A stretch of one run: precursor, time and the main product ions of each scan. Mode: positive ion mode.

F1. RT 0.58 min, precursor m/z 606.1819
[191.0391,50] / [200.0450,21] / [264.0711,22] / [272.0659,25] / [273.0734,19] / [279.0373,20] / [353.0928,27] / [362.0973,100] / [364.0912,17] / [435.1265,55]

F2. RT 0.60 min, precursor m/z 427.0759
[170.9962,14] / [177.0083,16] / [189.0042,13] / [195.0179,19] / [213.0158,16] / [219.0173,33] / [237.0355,15] / [261.0277,100] / [262.0315,19] / [279.0389,67]

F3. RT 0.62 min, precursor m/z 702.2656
[145.0490,16] / [163.0605,51] / [272.0682,14] / [281.0700,6] / [325.1126,15] / [344.0842,6] / [353.0915,19] / [362.0967,100] / [363.0968,11] / [365.1059,19]

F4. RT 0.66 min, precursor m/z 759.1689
[261.0348,15] / [279.0377,54] / [321.0529,65] / [393.0762,18] / [417.0520,28] / [435.0554,53] / [437.0524,20] / [483.1032,100] / [484.1011,14] / [603.1407,46]

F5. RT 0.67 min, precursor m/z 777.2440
[272.0687,21] / [277.0063,15] / [337.0281,16] / [345.0971,14] / [362.0960,83] / [363.0882,15] / [397.0403,31] / [433.0194,49] / [435.1247,100] / [436.1409,13]

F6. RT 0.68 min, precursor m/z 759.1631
[261.0298,16] / [279.0398,51] / [321.0475,57] / [365.1043,17] / [417.0466,38] / [419.0404,19] / [435.0615,50] / [483.0988,100] / [484.1076,24] / [603.1467,30]

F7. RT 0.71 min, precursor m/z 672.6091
[191.0362,24] / [261.0318,11] / [263.0575,18] / [272.0649,20] / [279.0361,14] / [281.0730,37] / [321.0504,10] / [353.0934,38] / [362.0968,100] / [363.0969,15]

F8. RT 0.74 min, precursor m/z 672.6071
[200.0494,19] / [263.0624,28] / [272.0630,43] / [279.0395,15] / [281.0722,18] / [321.0538,19] / [323.0950,15] / [353.0911,44] / [362.0974,100] / [365.1021,14]

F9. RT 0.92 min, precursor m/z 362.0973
[112.0170,58] / [119.0244,49] / [191.0425,54] / [200.0454,51] / [231.0197,56] / [261.0291,100] / [263.0712,57] / [272.0746,48] / [279.0389,68] / [347.0955,51]

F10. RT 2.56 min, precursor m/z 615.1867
[126.0550,5] / [259.0229,5] / [279.0904,7] / [301.0731,17] / [337.1050,100] / [338.1123,25] / [339.1100,4] / [371.0692,6] / [424.9968,5] / [562.9676,5]

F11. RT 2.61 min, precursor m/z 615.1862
[279.0873,10] / [301.0706,27] / [302.0711,8] / [303.0872,9] / [337.1039,100] / [338.1063,16] / [461.5116,8] / [489.1185,7] / [496.1341,7] / [540.6910,6]

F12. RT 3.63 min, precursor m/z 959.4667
[143.1166,11] / [183.1502,22] / [211.1445,35] / [286.1770,100] / [287.1776,19] / [385.2421,6] / [858.4071,7] / [858.9143,8] / [859.1536,5] / [888.1818,6]

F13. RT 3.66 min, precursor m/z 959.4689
[171.1112,10] / [183.1521,29] / [189.1280,9] / [211.1430,28] / [286.1755,100] / [287.1775,21] / [429.2456,9] / [810.1426,9] / [858.9325,12] / [859.3953,9]

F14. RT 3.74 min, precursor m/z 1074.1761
[183.1517,20] / [184.1485,8] / [189.1242,6] / [211.1416,26] / [286.1757,100] / [287.1772,14] / [773.2466,6] / [775.3095,6] / [940.4399,6] / [979.1053,6]

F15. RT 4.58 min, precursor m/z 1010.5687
[169.1345,61] / [197.1269,62] / [205.1183,58] / [298.1761,59] / [325.1855,100] / [326.1907,52] / [396.2235,94] / [509.3064,70] / [572.8267,46] / [862.4759,47]

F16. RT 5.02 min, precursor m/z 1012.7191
[183.1487,50] / [211.1437,35] / [226.1178,100] / [227.1146,16] / [268.1708,19] / [327.1617,25] / [354.1793,26] / [425.2501,22] / [436.2521,24] / [624.3666,27]

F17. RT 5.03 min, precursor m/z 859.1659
[101.0722,17] / [183.1507,28] / [198.1248,18] / [211.1452,38] / [217.1356,18] / [226.1185,100] / [323.1724,22] / [354.1772,31] / [507.2242,17] / [640.3699,18]

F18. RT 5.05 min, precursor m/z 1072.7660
[183.1489,42] / [211.1443,55] / [226.1183,100] / [323.1706,23] / [354.1770,25] / [436.2546,43] / [507.2257,24] / [511.2855,24] / [598.2999,27] / [640.3771,30]

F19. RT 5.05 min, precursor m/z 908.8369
[136.0773,14] / [183.1482,55] / [198.1245,17] / [211.1456,29] / [217.1333,14] / [226.1188,100] / [227.1021,12] / [323.1721,16] / [453.2399,17] / [624.3769,12]

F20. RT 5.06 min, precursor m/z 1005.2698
[101.0725,23] / [183.1517,49] / [198.1222,20] / [211.1428,34] / [226.1181,100] / [227.1198,23] / [323.1714,34] / [354.1797,32] / [598.2980,20] / [624.3647,21]

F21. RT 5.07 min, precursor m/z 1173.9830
[120.0805,22] / [129.1039,24] / [136.0773,41] / [183.1499,34] / [211.1448,46] / [226.1187,100] / [341.1824,45] / [354.1805,21] / [436.2563,41] / [624.3732,26]

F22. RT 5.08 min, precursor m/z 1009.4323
[183.1472,27] / [198.1243,24] / [211.1437,58] / [226.1179,100] / [227.1155,17] / [323.1681,36] / [341.1829,20] / [436.2587,29] / [511.2805,18] / [624.3687,22]

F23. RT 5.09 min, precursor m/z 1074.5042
[183.1488,59] / [198.1238,22] / [211.1439,59] / [226.1193,100] / [323.1696,37] / [354.1786,40] / [436.2504,48] / [511.2816,38] / [640.3834,24] / [640.8818,21]

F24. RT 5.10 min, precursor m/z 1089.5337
[169.1345,13] / [183.1496,25] / [197.1293,14] / [198.1268,12] / [211.1451,37] / [226.1186,100] / [323.1726,15] / [410.2370,14] / [436.2536,14] / [624.3805,11]

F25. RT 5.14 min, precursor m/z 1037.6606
[169.1364,27] / [183.1516,57] / [198.1223,26] / [211.1451,59] / [226.1198,100] / [340.1592,28] / [367.2335,27] / [410.2411,25] / [436.2527,39] / [453.2379,27]

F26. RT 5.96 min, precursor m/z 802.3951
[152.0695,27] / [184.0706,19] / [188.0917,25] / [294.0753,14] / [337.2734,100] / [338.2786,22] / [538.2968,24] / [556.3044,78] / [557.3082,26] / [604.3250,15]

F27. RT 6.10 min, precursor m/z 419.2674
[211.1012,12] / [229.1121,14] / [247.1228,50] / [248.1264,8] / [265.1324,100] / [266.1362,8] / [283.1422,11] / [419.2688,5]

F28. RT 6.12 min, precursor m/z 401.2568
[211.0994,14] / [229.1111,17] / [247.1213,43] / [248.1239,7] / [249.1532,5] / [265.1332,100] / [266.1378,9] / [283.1423,12]

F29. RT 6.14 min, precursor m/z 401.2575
[211.1016,13] / [229.1123,15] / [247.1217,57] / [248.1252,8] / [249.1572,4] / [265.1324,100] / [266.1350,10] / [283.1430,14] / [309.1739,6] / [327.1829,3]

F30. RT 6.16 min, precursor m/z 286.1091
[149.0069,14] / [179.0533,9] / [199.0328,9] / [211.1004,21] / [217.1168,11] / [229.1097,28] / [247.1222,65] / [248.1257,10] / [265.1348,100] / [283.1366,9]

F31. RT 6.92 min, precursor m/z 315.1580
[91.0575,10] / [149.0232,13] / [239.1320,17] / [257.1452,45] / [275.1545,100] / [276.1577,7] / [292.1321,11] / [293.1622,30] / [309.1360,9] / [311.1681,11]

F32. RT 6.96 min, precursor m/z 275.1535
[84.9618,2] / [105.0029,1] / [149.0258,1] / [239.1336,21] / [240.1364,5] / [241.1606,1] / [257.1449,24] / [258.1451,4] / [259.1732,1] / [275.1537,100]

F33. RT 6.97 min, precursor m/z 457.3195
[239.1324,15] / [257.1430,23] / [258.1460,4] / [275.1534,100] / [276.1570,13] / [277.1855,5] / [293.1636,50] / [294.1671,5] / [311.1732,5]

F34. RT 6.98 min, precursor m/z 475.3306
[239.1312,14] / [240.1351,3] / [257.1425,18] / [258.1427,3] / [275.1537,100] / [276.1568,13] / [293.1632,47] / [294.1678,4] / [311.1811,4]

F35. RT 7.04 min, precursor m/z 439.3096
[201.1871,7] / [239.1348,23] / [240.1334,5] / [257.1426,33] / [258.1469,5] / [275.1527,100] / [276.1573,19] / [293.1616,50] / [311.1714,16] / [401.1740,6]

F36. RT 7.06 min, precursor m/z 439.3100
[169.0456,4] / [239.1322,14] / [257.1416,24] / [258.1445,6] / [275.1534,100] / [276.1579,11] / [293.1613,41] / [294.1686,5] / [295.1723,5] / [311.1726,18]

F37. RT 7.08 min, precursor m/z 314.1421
[105.0413,9] / [107.0856,8] / [149.0573,8] / [239.1289,15] / [257.1423,21] / [273.1175,9] / [275.1538,100] / [276.1662,13] / [293.1634,45] / [311.1772,8]

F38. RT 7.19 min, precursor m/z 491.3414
[265.1476,21] / [283.1577,84] / [284.1580,5] / [294.7040,3] / [301.1678,100] / [302.1735,20] / [303.1735,6] / [325.2368,3]

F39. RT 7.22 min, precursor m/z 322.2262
[112.0279,12] / [131.0022,24] / [149.0126,25] / [167.0235,51] / [223.0497,32] / [267.1645,18] / [285.1724,22] / [285.2431,27] / [303.1842,100] / [304.1876,17]

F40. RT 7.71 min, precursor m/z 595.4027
[317.1785,68] / [318.1825,14] / [335.1893,100] / [336.1927,19] / [337.1945,3]

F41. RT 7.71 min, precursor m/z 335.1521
[131.0008,10] / [140.9847,13] / [154.9991,16] / [165.0069,10] / [174.9892,23] / [189.0079,10] / [191.0057,12] / [317.1794,100] / [318.1823,20] / [333.1550,21]

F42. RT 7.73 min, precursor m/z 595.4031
[301.1987,3] / [317.1784,65] / [318.1823,12] / [335.1896,100] / [336.1917,18] / [353.1997,4]

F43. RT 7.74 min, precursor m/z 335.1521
[130.9979,20] / [140.9854,41] / [149.0108,13] / [158.9937,17] / [166.9995,24] / [170.9948,21] / [174.9917,17] / [205.0143,15] / [317.1815,100] / [318.1801,15]

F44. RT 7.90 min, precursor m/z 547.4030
[293.1780,24] / [311.1900,85] / [312.1919,15] / [329.1999,100] / [330.2037,17] / [331.2226,4]

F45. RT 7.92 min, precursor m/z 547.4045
[293.1786,28] / [295.2117,3] / [311.1897,100] / [311.2571,3] / [312.1942,9] / [329.2004,76] / [330.2029,8] / [331.2345,3] / [347.2070,4]

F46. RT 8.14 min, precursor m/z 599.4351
[319.1962,22] / [320.1979,5] / [321.2306,6] / [337.2056,100] / [338.2086,15] / [355.2156,23]

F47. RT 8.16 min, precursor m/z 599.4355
[319.1944,23] / [320.1978,4] / [321.2285,3] / [337.2065,100] / [338.2100,19] / [355.2181,18] / [356.2170,7]

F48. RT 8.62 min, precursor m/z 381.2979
[131.0015,59] / [142.9978,33] / [167.0379,33] / [170.9958,59] / [174.9899,85] / [181.0501,38] / [185.0111,100] / [189.0051,81] / [199.0249,61] / [203.0229,55]

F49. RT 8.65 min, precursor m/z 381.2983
[131.0039,27] / [157.0156,28] / [167.0360,33] / [170.9957,39] / [171.0334,25] / [174.9912,56] / [185.0116,100] / [189.0058,57] / [191.0013,32] / [203.0254,26]

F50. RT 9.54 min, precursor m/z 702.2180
[167.0569,21] / [223.0632,51] / [225.0456,22] / [285.0103,32] / [299.0637,62] / [355.0719,100] / [356.0750,35] / [357.0679,25] / [359.0296,60] / [429.0906,32]

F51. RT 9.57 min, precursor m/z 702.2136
[223.0636,60] / [225.0429,40] / [285.0102,48] / [299.0642,100] / [355.0721,99] / [356.0711,39] / [359.0299,69] / [371.1034,27] / [373.0820,27] / [429.0921,53]

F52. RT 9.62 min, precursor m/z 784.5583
[175.1294,5] / [184.0746,100] / [185.0761,5] / [263.2383,4] / [447.2966,9] / [505.3499,4] / [563.3802,4] / [603.5417,12] / [621.4182,6] / [679.4713,6]

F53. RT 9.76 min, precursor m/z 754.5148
[87.0460,59] / [117.0923,100] / [175.1375,84] / [203.1292,51] / [204.1355,33] / [284.9135,36] / [341.1874,46] / [417.2418,34] / [533.3326,56] / [591.3738,78]

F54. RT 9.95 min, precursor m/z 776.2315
[167.0553,16] / [223.0645,32] / [285.0112,17] / [299.0634,56] / [355.0726,100] / [356.0742,29] / [359.0305,45] / [371.1044,33] / [373.0843,17] / [429.0837,23]

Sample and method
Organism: Homo sapiens
MS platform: maXis
This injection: extract: methanol-water (4:1); material: breast milk; method: positive ESI, C18 RP-UPLC, maXis Impact, 5 uL injection; clinical group: healthy
